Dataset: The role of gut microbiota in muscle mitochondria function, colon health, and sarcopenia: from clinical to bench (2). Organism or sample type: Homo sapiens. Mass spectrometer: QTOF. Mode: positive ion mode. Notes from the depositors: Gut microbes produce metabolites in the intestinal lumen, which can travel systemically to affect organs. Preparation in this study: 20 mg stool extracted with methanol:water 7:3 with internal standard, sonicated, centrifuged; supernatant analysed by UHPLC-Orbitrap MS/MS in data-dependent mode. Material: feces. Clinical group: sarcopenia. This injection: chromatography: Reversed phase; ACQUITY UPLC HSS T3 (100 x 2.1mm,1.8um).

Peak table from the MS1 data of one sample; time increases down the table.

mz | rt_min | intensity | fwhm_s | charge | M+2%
227.139 | 1.44 | 1.2e3 | 6 | - | -
209.128 | 1.44 | 1.0e3 | 9 | - | -
139.039 | 1.44 | 8.3e2 | 5 | - | -
81.045 | 1.44 | 7.7e2 | 8 | - | -
204.087 | 1.44 | 4.4e2 | 9 | - | -
527.159 | 1.44 | 4.3e2 | 2 | - | -
184.096 | 1.45 | 1.3e3 | 5 | - | -
126.091 | 1.45 | 1.2e3 | 4 | - | -
128.070 | 1.45 | 6.4e2 | 8 | - | -
143.118 | 1.45 | 5.1e2 | 5 | - | -
148.060 | 1.45 | 4.9e2 | 9 | - | -
226.069 | 1.45 | 4.7e2 | 8 | - | -
189.124 | 1.45 | 4.0e2 | 3 | - | -
259.201 | 1.45 | 3.5e2 | 5 | - | -
122.070 | 1.45 | 3.4e2 | 11 | - | -
240.125 | 1.45 | 3.0e2 | 4 | - | -
130.050 | 1.46 | 5.8e2 | 7 | - | -
404.191 | 1.46 | 5.3e2 | 5 | - | -
150.077 | 1.47 | 1.0e3 | 6 | - | -
259.049 | 1.47 | 5.8e2 | 7 | - | -
412.232 | 1.47 | 2.6e2 | 4 | - | -
173.078 | 1.48 | 1.3e3 | 4 | - | -
290.086 | 1.49 | 1.3e3 | 5 | - | -
198.061 | 1.49 | 1.3e3 | 5 | - | -
110.035 | 1.49 | 8.5e2 | 8 | - | -
182.129 | 1.49 | 7.9e2 | 7 | - | -
151.096 | 1.49 | 4.9e2 | 4 | - | -
239.138 | 1.49 | 4.5e2 | 7 | - | -
140.951 | 1.49 | 3.1e2 | 4 | - | -
168.982 | 1.49 | 2.8e2 | 6 | - | -
115.086 | 1.49 | 2.6e2 | 4 | - | -
77.039 | 1.50 | 3.3e2 | 2 | - | -
168.138 | 1.50 | 3.2e2 | 3 | - | -
135.030 | 1.51 | 1.4e3 | 5 | - | -
306.059 | 1.51 | 7.2e2 | 5 | - | -
95.061 | 1.51 | 4.0e2 | 18 | - | -
289.175 | 1.51 | 3.0e2 | 5 | - | -
83.999 | 1.52 | 3.0e2 | 5 | - | -
224.127 | 1.52 | 4.8e2 | 7 | - | -
78.023 | 1.52 | 2.8e2 | 4 | - | -
187.086 | 1.53 | 3.9e2 | 4 | - | -
74.932 | 1.53 | 3.6e2 | 17 | - | -
205.969 | 1.54 | 8.3e2 | 4 | - | -
98.962 | 1.54 | 5.5e2 | 9 | - | -
246.996 | 1.54 | 4.9e2 | 5 | - | -
126.999 | 1.54 | 4.5e2 | 14 | - | -
181.096 | 1.54 | 4.3e2 | 6 | - | -
141.006 | 1.54 | 3.8e2 | 16 | - | -
283.983 | 1.54 | 3.7e2 | 4 | - | -
287.971 | 1.55 | 4.5e2 | 3 | - | -
165.077 | 1.55 | 4.1e2 | 3 | - | -
84.996 | 1.55 | 3.2e2 | 6 | - | -
329.127 | 1.56 | 4.9e2 | 8 | - | -
273.143 | 1.56 | 4.2e2 | 4 | - | -
148.039 | 1.56 | 3.8e2 | 8 | - | -
82.998 | 1.56 | 1.4e3 | 73 | - | -
153.040 | 1.57 | 5.4e2 | 6 | - | -
132.958 | 1.57 | 4.9e2 | 44 | - | -
244.202 | 1.57 | 3.7e2 | 3 | - | -
116.928 | 1.57 | 2.6e2 | 3 | - | -
166.050 | 1.58 | 1.1e3 | 9 | - | -
183.051 | 1.59 | 1.1e3 | 5 | - | -
279.100 | 1.59 | 8.8e2 | 6 | - | -
141.040 | 1.59 | 8.6e2 | 59 | - | -
183.112 | 1.59 | 5.8e2 | 5 | - | -
111.003 | 1.59 | 4.4e2 | 4 | - | -
114.091 | 1.59 | 4.2e2 | 4 | - | -
186.058 | 1.60 | 8.6e2 | 5 | - | -
96.961 | 1.60 | 3.8e2 | 15 | - | -
183.073 | 1.60 | 3.6e2 | 4 | - | -
100.973 | 1.60 | 3.3e2 | 2 | - | -
190.107 | 1.61 | 6.5e2 | 7 | - | -
112.051 | 1.61 | 4.6e2 | 12 | - | -
135.010 | 1.61 | 1.0e3 | 4 | - | -
158.020 | 1.61 | 3.1e2 | 4 | - | -
200.091 | 1.62 | 8.9e2 | 5 | - | -
294.217 | 1.62 | 6.7e2 | 6 | - | -
300.105 | 1.62 | 4.4e2 | 3 | - | -
191.023 | 1.62 | 3.9e2 | 13 | - | -
227.929 | 1.62 | 3.2e2 | 7 | - | -
186.034 | 1.62 | 3.1e2 | 9 | - | -
71.953 | 1.63 | 7.3e2 | 70 | - | -
297.101 | 1.63 | 7.1e2 | 7 | - | -
100.944 | 1.63 | 5.8e2 | 37 | - | -
267.134 | 1.63 | 5.3e2 | 8 | - | -
259.176 | 1.63 | 3.8e2 | 3 | - | -
87.925 | 1.63 | 3.8e2 | 29 | - | -
104.108 | 1.63 | 3.6e2 | 4 | - | -
157.974 | 1.64 | 6.9e2 | 72 | - | -
176.128 | 1.64 | 6.6e2 | 4 | - | -
180.101 | 1.64 | 4.4e2 | 6 | - | -
217.048 | 1.64 | 3.5e2 | 3 | - | -
212.090 | 1.64 | 3.5e2 | 13 | - | -
218.925 | 1.64 | 2.7e2 | 3 | - | -
116.071 | 1.65 | 4.9e2 | 15 | - | -
87.938 | 1.65 | 3.0e2 | 6 | - | -
212.992 | 1.65 | 2.5e2 | 3 | - | -
125.026 | 1.66 | 5.7e2 | 85 | - | -
126.022 | 1.66 | 5.4e2 | 75 | - | -
200.023 | 1.66 | 4.3e2 | 13 | - | -
